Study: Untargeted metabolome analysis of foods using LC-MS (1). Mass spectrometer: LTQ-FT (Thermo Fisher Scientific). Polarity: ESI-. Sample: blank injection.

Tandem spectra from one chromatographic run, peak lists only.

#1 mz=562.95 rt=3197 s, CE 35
vs (> 50 %) | 553.50; 544.87; 518.72; 516.48; 508.16; 471.65
s (20–50 %) | 562.87; 547.75; 520.20; 519.58; 517.17; 469.06; 466.21; 389.21

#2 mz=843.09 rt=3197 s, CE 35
vs (> 50 %) | 796.70; 665.34
s (20–50 %) | 842.90; 825.38; 818.86; 806.58; 746.53
m (5–20 %) | 834.13; 824.14; 815.89; 784.82; 709.21

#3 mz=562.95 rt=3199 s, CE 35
vs (> 50 %) | 544.89; 518.92
s (20–50 %) | 545.79; 543.07; 489.86; 270.89
m (5–20 %) | 526.06; 517.51; 506.49; 501.57; 492.63; 360.28; 279.09; 221.38

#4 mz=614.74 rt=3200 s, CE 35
vs (> 50 %) | 606.22; 596.81; 573.83; 571.03; 569.29; 555.84
s (20–50 %) | 590.59; 585.13; 578.72; 557.15; 480.88; 358.37
m (5–20 %) | 409.52; 342.06

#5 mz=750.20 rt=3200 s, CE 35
vs (> 50 %) | 732.76; 714.66
s (20–50 %) | 707.35; 706.43; 702.96; 682.95; 678.64; 676.85; 661.03; 565.73
m (5–20 %) | 721.68; 374.16

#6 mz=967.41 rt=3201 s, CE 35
vs (> 50 %) | 949.04; 902.79; 892.57; 807.06
s (20–50 %) | 956.85; 947.95; 895.71; 830.21
m (5–20 %) | 961.89

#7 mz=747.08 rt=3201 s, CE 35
vs (> 50 %) | 728.20; 715.10; 692.58
s (20–50 %) | 729.99; 729.05; 725.39; 700.77; 667.21; 650.68
m (5–20 %) | 746.84; 619.04; 575.05; 358.25; 329.10

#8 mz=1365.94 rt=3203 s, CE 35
vs (> 50 %) | 1339.20; 1206.36
m (5–20 %) | 1347.46

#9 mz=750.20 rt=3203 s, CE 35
vs (> 50 %) | 750.29; 741.71; 732.08; 680.88
s (20–50 %) | 740.80; 714.81; 703.98; 685.71
m (5–20 %) | 726.71; 721.74; 682.93; 653.77; 620.66; 617.80

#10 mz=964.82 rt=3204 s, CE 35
vs (> 50 %) | 921.29; 919.34; 758.77; 686.48
s (20–50 %) | 957.18; 945.50; 902.66; 856.12; 607.17

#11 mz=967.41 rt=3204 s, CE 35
vs (> 50 %) | 807.01
s (20–50 %) | 949.70; 948.58; 932.11; 931.07
m (5–20 %) | 592.93
w (≤ 5 %) | 939.47

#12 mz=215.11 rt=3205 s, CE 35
vs (> 50 %) | 199.01
s (20–50 %) | 197.08; 171.10
m (5–20 %) | 169.22; 154.95; 92.93
w (≤ 5 %) | 197.93; 187.00; 179.08; 173.03; 161.10; 153.14; 129.13; 74.81

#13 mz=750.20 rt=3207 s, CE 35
vs (> 50 %) | 732.21; 678.53
s (20–50 %) | 733.15; 712.05; 706.96; 696.65; 666.21; 657.65; 575.97
m (5–20 %) | 663.76; 636.31

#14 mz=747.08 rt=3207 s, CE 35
vs (> 50 %) | 737.84; 723.60
s (20–50 %) | 729.82; 728.59; 700.88; 671.02; 644.73; 640.91
m (5–20 %) | 702.69; 695.59; 662.07; 654.62; 615.88; 614.69

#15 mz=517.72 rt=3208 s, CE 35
vs (> 50 %) | 471.14
s (20–50 %) | 499.55; 455.00
m (5–20 %) | 494.86; 490.83; 482.42; 480.18; 478.95; 474.25; 454.21; 449.26; 421.23; 313.10; 162.84

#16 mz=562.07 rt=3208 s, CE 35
vs (> 50 %) | 543.68
s (20–50 %) | 544.76; 524.04; 517.59; 471.98
m (5–20 %) | 539.74; 538.63; 534.02; 516.00; 515.13; 507.78; 498.03; 474.94; 439.74

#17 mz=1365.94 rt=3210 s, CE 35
vs (> 50 %) | 1366.17

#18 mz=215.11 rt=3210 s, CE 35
vs (> 50 %) | 199.01; 197.15
s (20–50 %) | 171.14
m (5–20 %) | 173.01; 154.94; 92.91; 74.98
w (≤ 5 %) | 198.16; 187.15; 169.19; 153.14; 143.12; 136.91; 129.06

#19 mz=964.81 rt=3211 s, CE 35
vs (> 50 %) | 947.94; 942.52; 937.29; 841.97; 838.74
s (20–50 %) | 954.98; 921.53; 777.75

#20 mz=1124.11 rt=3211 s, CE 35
vs (> 50 %) | 1078.45; 984.67

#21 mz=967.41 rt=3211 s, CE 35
vs (> 50 %) | 941.29; 933.22; 904.98; 806.95; 597.51
s (20–50 %) | 951.80; 574.90
m (5–20 %) | 723.54

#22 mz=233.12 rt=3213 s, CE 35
vs (> 50 %) | 215.05
w (≤ 5 %) | 217.08

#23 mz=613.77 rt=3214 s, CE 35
vs (> 50 %) | 595.73; 594.48; 586.50; 307.10
s (20–50 %) | 596.43; 583.59; 576.72; 569.97; 567.43; 556.28; 543.50; 525.91; 523.05; 455.98

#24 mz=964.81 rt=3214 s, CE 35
vs (> 50 %) | 965.14; 929.61
s (20–50 %) | 948.54; 946.38; 944.30; 722.14; 686.64

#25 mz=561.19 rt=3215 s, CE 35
vs (> 50 %) | 515.13
s (20–50 %) | 561.18; 544.31; 542.98; 541.12; 516.79; 493.05; 355.30
m (5–20 %) | 539.92; 525.40; 493.78; 487.87; 465.56; 263.06

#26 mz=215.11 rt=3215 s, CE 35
vs (> 50 %) | 199.08
s (20–50 %) | 197.20; 171.07
m (5–20 %) | 155.06; 92.92; 74.87
w (≤ 5 %) | 187.13; 179.16; 173.10; 169.10; 153.13; 151.36; 128.95; 99.00

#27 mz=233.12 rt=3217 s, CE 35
vs (> 50 %) | 215.18
w (≤ 5 %) | 217.04

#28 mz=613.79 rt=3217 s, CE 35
vs (> 50 %) | 596.11; 595.38; 593.27
s (20–50 %) | 577.97; 570.09; 566.91; 555.42; 538.09; 524.08; 456.01
m (5–20 %) | 604.31; 592.08; 585.71; 583.32

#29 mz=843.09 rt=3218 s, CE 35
vs (> 50 %) | 843.37; 827.57; 825.09; 777.39; 709.61
s (20–50 %) | 822.84; 801.95; 775.13; 649.75

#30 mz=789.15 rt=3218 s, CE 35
vs (> 50 %) | 771.62; 770.38; 766.24; 436.82
s (20–50 %) | 752.43; 742.89; 735.07; 730.39; 664.15; 652.82
m (5–20 %) | 731.70; 651.04

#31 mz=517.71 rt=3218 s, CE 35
vs (> 50 %) | 499.54; 481.85; 472.34; 471.20
s (20–50 %) | 508.74; 463.56; 454.60; 446.51; 429.82; 419.37; 261.00; 235.10; 214.98
m (5–20 %) | 414.98

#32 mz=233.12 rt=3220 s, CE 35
vs (> 50 %) | 215.06
w (≤ 5 %) | 217.15

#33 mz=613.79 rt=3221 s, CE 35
vs (> 50 %) | 584.90; 567.17
s (20–50 %) | 613.71; 595.70; 594.61; 577.47; 568.00; 551.40; 515.14; 394.93; 386.33; 349.12; 341.82; 255.97

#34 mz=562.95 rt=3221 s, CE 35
vs (> 50 %) | 554.32; 553.70; 544.85; 543.41; 521.95; 517.31; 346.12
s (20–50 %) | 544.12; 520.78; 501.75; 494.76; 274.41; 261.23; 214.71

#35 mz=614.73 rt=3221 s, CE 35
vs (> 50 %) | 596.21; 581.17
s (20–50 %) | 612.04; 610.87; 605.42; 570.05; 567.52; 511.31; 337.27
m (5–20 %) | 579.39; 559.21; 551.34; 524.87; 514.92

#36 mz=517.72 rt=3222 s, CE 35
vs (> 50 %) | 499.72; 499.05
s (20–50 %) | 508.88; 471.27; 455.32; 261.08
m (5–20 %) | 473.95; 472.32; 457.31; 454.52; 437.41; 431.04; 409.87; 384.75

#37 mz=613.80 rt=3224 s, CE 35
vs (> 50 %) | 567.92
s (20–50 %) | 604.34; 596.01; 593.19; 570.08; 550.28; 451.25; 424.84
m (5–20 %) | 595.10; 583.19; 577.22; 572.87; 553.43; 523.06

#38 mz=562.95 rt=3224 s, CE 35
vs (> 50 %) | 553.81; 544.88; 494.95; 489.27
s (20–50 %) | 545.98; 516.03; 506.29; 498.39; 460.51; 455.04
m (5–20 %) | 543.83; 524.23; 517.46; 270.33

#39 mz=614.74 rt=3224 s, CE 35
vs (> 50 %) | 571.25
s (20–50 %) | 605.01; 596.25; 592.06; 568.96; 568.16; 546.91; 469.92; 457.14; 444.48
m (5–20 %) | 599.96; 597.45; 554.97; 411.58

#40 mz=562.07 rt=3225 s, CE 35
vs (> 50 %) | 552.29; 543.85
s (20–50 %) | 534.29; 526.45; 517.99
m (5–20 %) | 546.56; 516.80; 516.15; 502.09; 493.95; 440.34; 425.81; 384.26; 304.13

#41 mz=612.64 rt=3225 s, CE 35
vs (> 50 %) | 604.11; 594.99; 594.11; 585.70; 569.13
s (20–50 %) | 612.54; 589.87; 583.87; 577.04; 566.42; 564.66; 526.97; 523.41; 195.03

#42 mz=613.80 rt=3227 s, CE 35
vs (> 50 %) | 595.97; 566.97
s (20–50 %) | 594.89; 577.82; 545.25; 485.14
m (5–20 %) | 588.85; 570.10; 569.02; 567.63; 548.74; 540.64; 523.18; 522.15

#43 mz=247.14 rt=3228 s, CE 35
vs (> 50 %) | 229.09
w (≤ 5 %) | 202.96; 201.00

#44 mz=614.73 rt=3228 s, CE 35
vs (> 50 %) | 597.01; 596.02; 570.90; 564.33; 518.24
s (20–50 %) | 582.70; 555.25; 505.89
m (5–20 %) | 605.59; 586.32; 577.93; 567.92; 524.96; 314.62

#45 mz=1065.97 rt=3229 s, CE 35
vs (> 50 %) | 906.08
s (20–50 %) | 1047.42
w (≤ 5 %) | 1019.00; 966.31; 919.71

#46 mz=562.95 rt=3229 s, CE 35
vs (> 50 %) | 545.18; 517.39
s (20–50 %) | 539.21; 519.48; 475.41; 473.25; 449.29; 334.28
m (5–20 %) | 534.36; 500.26; 417.15; 404.67; 385.03; 301.10

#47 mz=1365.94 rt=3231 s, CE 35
vs (> 50 %) | 1191.44; 901.42

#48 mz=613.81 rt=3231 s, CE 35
vs (> 50 %) | 596.05; 590.81; 569.15; 567.93; 567.25
s (20–50 %) | 604.01; 594.96; 594.20; 579.65; 553.82; 325.96
m (5–20 %) | 575.21; 549.17; 485.13

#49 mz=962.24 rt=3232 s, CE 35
vs (> 50 %) | 943.86; 915.87; 900.77; 897.68; 857.95; 851.53

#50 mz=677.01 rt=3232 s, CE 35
vs (> 50 %) | 659.46; 658.51; 631.14; 628.71
s (20–50 %) | 654.39; 653.59; 587.64; 575.94
m (5–20 %) | 657.54; 576.95; 570.79; 531.01; 528.00; 340.34

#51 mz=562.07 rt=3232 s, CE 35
vs (> 50 %) | 518.09; 494.45
s (20–50 %) | 553.01; 538.48; 516.24; 463.28; 431.24; 341.22; 235.70
m (5–20 %) | 544.26; 543.22; 498.24; 488.51; 279.99

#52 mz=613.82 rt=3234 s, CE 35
vs (> 50 %) | 594.90; 590.94; 583.50; 572.69; 567.28; 548.93; 431.09; 279.23
s (20–50 %) | 605.39; 595.96; 587.49; 571.34; 552.08; 545.94

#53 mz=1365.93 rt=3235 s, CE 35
vs (> 50 %) | 1355.94; 698.38

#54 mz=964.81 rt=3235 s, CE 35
vs (> 50 %) | 947.03; 946.23; 918.68; 916.42; 524.22
s (20–50 %) | 942.63; 905.84; 764.41

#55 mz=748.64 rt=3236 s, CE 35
vs (> 50 %) | 731.26; 725.77; 713.15; 701.84; 483.86; 372.34
s (20–50 %) | 748.56; 739.15; 734.22; 732.90; 694.90; 318.01
m (5–20 %) | 704.40; 689.51

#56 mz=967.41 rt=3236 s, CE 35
vs (> 50 %) | 949.21; 928.31; 806.46
s (20–50 %) | 950.42; 807.13; 341.11
m (5–20 %) | 921.00

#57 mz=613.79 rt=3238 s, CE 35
vs (> 50 %) | 604.71; 595.70
s (20–50 %) | 591.90; 567.85; 567.10; 540.41; 529.97; 529.03; 509.66
m (5–20 %) | 613.46; 593.66; 577.71; 569.00; 365.27

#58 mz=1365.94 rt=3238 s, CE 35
vs (> 50 %) | 1345.45
s (20–50 %) | 1206.23
m (5–20 %) | 1306.63

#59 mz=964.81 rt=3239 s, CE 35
vs (> 50 %) | 904.65; 886.42; 793.33
s (20–50 %) | 946.93; 932.30; 918.78
m (5–20 %) | 964.83; 931.42; 804.26

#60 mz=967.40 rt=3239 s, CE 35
vs (> 50 %) | 806.99; 715.91
s (20–50 %) | 949.05; 861.95; 838.65; 699.90; 681.16
m (5–20 %) | 946.08; 840.50; 806.19; 774.20

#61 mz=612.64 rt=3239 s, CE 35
vs (> 50 %) | 594.79; 593.99; 567.17; 533.74
s (20–50 %) | 583.20; 566.13; 516.39; 469.87; 464.09; 383.44
m (5–20 %) | 603.86; 556.12; 520.50; 464.84

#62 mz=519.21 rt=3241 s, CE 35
vs (> 50 %) | 497.55; 472.94
s (20–50 %) | 501.19; 482.54; 476.91; 475.31; 473.59; 455.82; 430.96; 417.29
m (5–20 %) | 478.31; 448.03; 428.73; 317.32

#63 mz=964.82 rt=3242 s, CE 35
vs (> 50 %) | 964.48; 936.85; 927.93; 803.78
s (20–50 %) | 960.53; 948.14

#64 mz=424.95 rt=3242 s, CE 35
vs (> 50 %) | 406.82; 379.11
s (20–50 %) | 407.44; 396.90; 388.07; 386.32; 381.21; 361.10; 283.16
m (5–20 %) | 365.42; 345.41; 319.60; 317.90; 174.95

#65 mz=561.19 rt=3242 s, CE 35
vs (> 50 %) | 543.24; 540.92; 514.95
s (20–50 %) | 516.84; 486.00; 303.06
m (5–20 %) | 532.70; 523.66; 515.69; 487.14; 471.20; 445.19; 301.38; 300.36

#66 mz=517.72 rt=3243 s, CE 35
vs (> 50 %) | 470.83
s (20–50 %) | 499.98; 499.28; 471.82; 462.46; 457.39
m (5–20 %) | 500.62; 481.69; 473.35; 450.13; 446.35; 445.47; 443.10; 260.67

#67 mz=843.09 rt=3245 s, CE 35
vs (> 50 %) | 833.87; 824.50; 815.23
s (20–50 %) | 835.82; 826.55; 781.84; 780.91
m (5–20 %) | 829.86; 825.12; 812.94

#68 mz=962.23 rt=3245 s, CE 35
vs (> 50 %) | 939.86; 911.48; 894.00
s (20–50 %) | 944.45; 928.95; 664.99

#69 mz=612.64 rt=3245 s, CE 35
vs (> 50 %) | 603.81; 594.14; 567.20; 543.91; 528.55; 517.26
s (20–50 %) | 597.79; 593.16; 584.67; 575.86; 555.96; 468.19; 349.32
m (5–20 %) | 565.83

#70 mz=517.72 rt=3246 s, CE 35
vs (> 50 %) | 499.53; 471.03
s (20–50 %) | 517.89; 508.37; 500.24; 481.26; 479.39; 472.91; 454.27; 449.92; 421.10
m (5–20 %) | 482.15; 433.02; 183.10

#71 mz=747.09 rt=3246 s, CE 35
vs (> 50 %) | 701.48
s (20–50 %) | 747.46; 728.98; 684.69; 655.06; 633.43; 596.91; 424.47; 254.72
m (5–20 %) | 737.68; 732.41; 729.78; 678.85; 659.51

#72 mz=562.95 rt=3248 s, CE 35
vs (> 50 %) | 545.06; 517.31
s (20–50 %) | 527.00; 497.66; 494.99; 361.23; 355.08; 299.14
m (5–20 %) | 546.14; 543.83; 526.14; 447.85; 423.15; 314.91

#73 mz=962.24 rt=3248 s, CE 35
vs (> 50 %) | 768.92
s (20–50 %) | 943.82; 941.89; 925.94; 910.58; 763.52

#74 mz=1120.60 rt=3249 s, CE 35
vs (> 50 %) | 1065.84; 1006.01
s (20–50 %) | 1075.71

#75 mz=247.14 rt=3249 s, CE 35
vs (> 50 %) | 229.12
w (≤ 5 %) | 231.18; 227.10; 210.98; 209.00; 203.07; 201.00; 131.09

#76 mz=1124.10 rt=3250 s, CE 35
vs (> 50 %) | 1105.63; 1079.66; 1017.94
s (20–50 %) | 1023.64

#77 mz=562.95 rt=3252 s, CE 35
vs (> 50 %) | 545.23
s (20–50 %) | 517.46; 500.60; 449.38
m (5–20 %) | 563.00; 553.80; 553.19; 548.64; 546.11; 520.31; 467.22; 425.07; 407.34; 298.70

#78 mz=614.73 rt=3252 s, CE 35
vs (> 50 %) | 574.63; 523.23; 310.81
s (20–50 %) | 570.18; 569.57; 552.48; 519.42
m (5–20 %) | 467.03

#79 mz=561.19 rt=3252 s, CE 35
vs (> 50 %) | 552.32; 515.03
s (20–50 %) | 542.79; 524.08; 503.03; 428.95
m (5–20 %) | 517.35; 494.43; 490.06; 487.24; 470.88; 467.10; 446.49; 383.31

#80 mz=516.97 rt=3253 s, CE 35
vs (> 50 %) | 507.59; 496.96; 454.66; 361.09
s (20–50 %) | 500.70; 498.71; 498.07; 460.83; 455.56; 449.19; 408.96; 403.28
m (5–20 %) | 480.06; 470.49

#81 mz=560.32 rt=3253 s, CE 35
vs (> 50 %) | 541.91; 514.48; 498.64
s (20–50 %) | 545.46; 513.41; 481.36; 461.39; 447.05; 433.52
m (5–20 %) | 491.95; 393.93; 334.37; 261.07

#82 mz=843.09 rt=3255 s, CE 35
vs (> 50 %) | 825.37; 820.38
s (20–50 %) | 796.79; 716.76
m (5–20 %) | 824.20; 822.81; 815.55; 730.83

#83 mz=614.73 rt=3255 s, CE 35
vs (> 50 %) | 597.50; 569.23
s (20–50 %) | 606.14; 605.32; 595.97; 585.27; 576.26; 571.15; 568.15; 547.03; 545.97; 526.65; 428.34; 378.17

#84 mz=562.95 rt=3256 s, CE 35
vs (> 50 %) | 545.97; 545.11
s (20–50 %) | 519.49; 517.12; 478.08
m (5–20 %) | 562.83; 558.81; 547.77; 526.29; 477.06; 417.05; 399.42; 366.92; 300.07

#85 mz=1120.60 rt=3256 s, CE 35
vs (> 50 %) | 1026.19
s (20–50 %) | 1102.55; 1078.39; 1070.30; 1004.11
m (5–20 %) | 867.91; 867.10

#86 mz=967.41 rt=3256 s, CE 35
vs (> 50 %) | 948.66; 934.76; 933.89; 893.69; 807.02
s (20–50 %) | 921.07; 901.75; 672.25; 571.95
m (5–20 %) | 917.36; 904.10; 881.72

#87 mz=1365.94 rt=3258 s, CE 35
vs (> 50 %) | 1321.75
s (20–50 %) | 1006.12

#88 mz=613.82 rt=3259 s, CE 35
vs (> 50 %) | 603.61; 596.53; 567.82; 546.13; 517.50
s (20–50 %) | 605.47; 595.22; 577.67; 570.02; 553.17; 551.08; 549.14; 472.14; 275.05

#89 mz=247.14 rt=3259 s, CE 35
vs (> 50 %) | 229.19
w (≤ 5 %) | 231.22; 211.83; 211.07; 205.23; 203.09; 129.63; 108.90

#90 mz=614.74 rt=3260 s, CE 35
vs (> 50 %) | 604.83; 596.83; 568.35; 524.29
s (20–50 %) | 606.56; 587.49; 571.58; 550.44; 530.76; 526.83; 483.84
m (5–20 %) | 595.94; 545.86; 427.10

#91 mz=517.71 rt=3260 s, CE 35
vs (> 50 %) | 499.60; 482.23; 476.78; 471.10
s (20–50 %) | 495.12; 492.56; 474.53; 472.29; 415.43; 412.81; 397.89; 348.89; 343.22; 254.03
